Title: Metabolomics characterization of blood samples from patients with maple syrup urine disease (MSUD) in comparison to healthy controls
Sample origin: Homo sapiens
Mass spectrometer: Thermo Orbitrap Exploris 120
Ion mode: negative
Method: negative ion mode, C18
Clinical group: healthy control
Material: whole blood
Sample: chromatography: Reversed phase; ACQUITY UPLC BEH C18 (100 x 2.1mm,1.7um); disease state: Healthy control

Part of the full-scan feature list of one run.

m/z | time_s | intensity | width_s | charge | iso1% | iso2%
312.823 | 143 | 6.5e4 | 6 | - | - | -
413.291 | 144 | 4.7e5 | 4 | 1 | 29 | -
280.226 | 144 | 4.6e5 | 2 | - | - | -
625.524 | 144 | 4.5e5 | 4 | 1 | 40 | -
530.302 | 144 | 3.9e5 | 4 | 1 | 25 | 31
383.265 | 144 | 2.4e5 | 4 | - | - | -
70.059 | 144 | 1.8e5 | 2 | - | - | -
513.416 | 144 | 1.7e5 | 3 | - | - | -
683.547 | 144 | 1.5e5 | 4 | - | - | -
511.400 | 144 | 1.2e5 | 5 | - | - | -
165.019 | 144 | 1.1e5 | 2 | - | - | -
331.255 | 144 | 1.0e5 | 4 | - | - | -
507.442 | 144 | 9.1e4 | 2 | - | - | -
441.179 | 144 | 8.4e4 | 4 | - | - | -
85.029 | 144 | 8.2e4 | 4 | - | - | -
517.390 | 144 | 8.2e4 | 7 | - | - | -
223.020 | 144 | 7.8e4 | 2 | - | - | -
448.320 | 144 | 6.3e4 | 3 | - | - | -
481.354 | 144 | 5.8e4 | 2 | - | - | -
591.463 | 144 | 2.5e5 | 5 | 1 | 42 | -
583.337 | 144 | 2.0e5 | 3 | - | - | -
563.505 | 144 | 1.9e5 | 4 | - | - | -
398.277 | 144 | 1.8e5 | 3 | - | - | -
506.325 | 144 | 1.0e5 | 3 | - | - | -
508.213 | 144 | 8.0e4 | 3 | - | - | -
71.014 | 144 | 6.3e4 | 21 | - | - | -
816.745 | 144 | 6.0e4 | 2 | - | - | -
181.072 | 144 | 5.1e4 | 3 | - | - | -
539.432 | 144 | 4.7e5 | 6 | - | - | -
389.283 | 144 | 2.7e5 | 2 | - | - | -
379.158 | 144 | 2.3e5 | 3 | - | - | -
662.365 | 144 | 1.9e5 | 2 | - | - | -
800.581 | 144 | 1.8e5 | 3 | - | - | -
793.558 | 144 | 1.2e5 | 14 | 1 | 72 | -
393.294 | 144 | 1.1e5 | 14 | - | - | -
633.510 | 144 | 1.1e5 | 4 | 1 | 65 | -
201.042 | 144 | 9.0e4 | 4 | - | - | -
227.074 | 144 | 5.5e4 | 5 | - | - | -
300.263 | 144 | 2.6e5 | 4 | - | - | -
261.985 | 144 | 1.3e5 | 4 | - | - | -
381.337 | 144 | 1.1e5 | 2 | - | - | -
731.307 | 144 | 1.0e5 | 5 | - | - | -
842.582 | 144 | 9.2e4 | 4 | - | - | -
556.318 | 144 | 8.9e4 | 2 | - | - | -
407.301 | 144 | 8.3e4 | 6 | - | - | -
283.269 | 144 | 7.9e4 | 3 | - | - | -
530.369 | 144 | 7.8e4 | 3 | - | - | -
742.444 | 145 | 2.2e5 | 3 | 1 | 52 | -
340.254 | 145 | 1.9e5 | 3 | - | - | -
306.110 | 145 | 1.5e5 | 2 | - | - | -
391.281 | 145 | 1.1e5 | 4 | - | - | -
535.473 | 145 | 1.1e5 | 4 | - | - | -
227.198 | 145 | 6.8e4 | 2 | - | - | -
447.348 | 145 | 2.5e5 | 8 | - | - | -
763.597 | 145 | 2.3e5 | 11 | - | - | -
705.623 | 145 | 1.8e5 | 12 | - | - | -
597.530 | 145 | 8.9e4 | 6 | - | - | -
128.960 | 145 | 8.8e4 | 10 | - | - | -
639.325 | 145 | 7.6e4 | 3 | - | - | -
681.579 | 145 | 6.5e4 | 8 | - | - | -
830.627 | 145 | 6.4e4 | 2 | - | - | -
114.936 | 145 | 5.3e4 | 4 | - | - | -
279.212 | 145 | 1.7e5 | 4 | - | - | -
481.313 | 145 | 1.5e5 | 4 | - | - | -
393.285 | 145 | 1.4e5 | 8 | - | - | -
777.553 | 145 | 1.2e5 | 6 | - | - | -
800.544 | 145 | 1.1e5 | 4 | - | - | -
221.082 | 145 | 1.0e5 | 8 | - | - | -
482.756 | 145 | 9.4e4 | 5 | - | - | -
142.975 | 145 | 7.2e4 | 7 | - | - | -
237.975 | 145 | 6.3e4 | 5 | - | - | -
684.551 | 145 | 5.6e4 | 2 | - | - | -
729.383 | 145 | 5.4e4 | 2 | - | - | -
808.514 | 145 | 7.2e5 | 25 | - | - | -
66.010 | 145 | 2.4e5 | 81 | - | - | -
378.277 | 145 | 1.6e5 | 18 | - | - | -
480.300 | 145 | 1.6e5 | 4 | - | - | -
585.489 | 145 | 1.1e5 | 2 | - | - | -
311.296 | 145 | 1.1e5 | 16 | - | - | -
118.016 | 145 | 1.0e5 | 15 | - | - | -
333.265 | 145 | 9.6e4 | 2 | - | - | -
465.359 | 145 | 9.5e4 | 3 | - | - | -
860.602 | 145 | 8.1e4 | 5 | - | - | -
136.026 | 145 | 7.8e4 | 8 | - | - | -
504.310 | 145 | 7.1e4 | 2 | - | - | -
728.560 | 146 | 2.0e5 | 14 | - | - | -
524.277 | 146 | 1.7e5 | 3 | - | - | -
540.435 | 146 | 1.5e5 | 7 | - | - | -
606.378 | 146 | 1.5e5 | 2 | - | - | -
725.594 | 146 | 1.4e5 | 4 | - | - | -
121.016 | 146 | 1.2e5 | 8 | - | - | -
221.958 | 146 | 1.1e5 | 7 | - | - | -
346.177 | 146 | 9.8e4 | 4 | - | - | -
448.352 | 146 | 9.5e4 | 5 | - | - | -
122.023 | 146 | 7.9e4 | 22 | - | - | -
363.257 | 146 | 7.8e4 | 6 | - | - | -
353.343 | 146 | 7.5e4 | 2 | - | - | -
161.936 | 146 | 7.0e4 | 7 | - | - | -
343.266 | 146 | 6.5e4 | 2 | - | - | -
405.268 | 146 | 6.4e4 | 6 | - | - | -
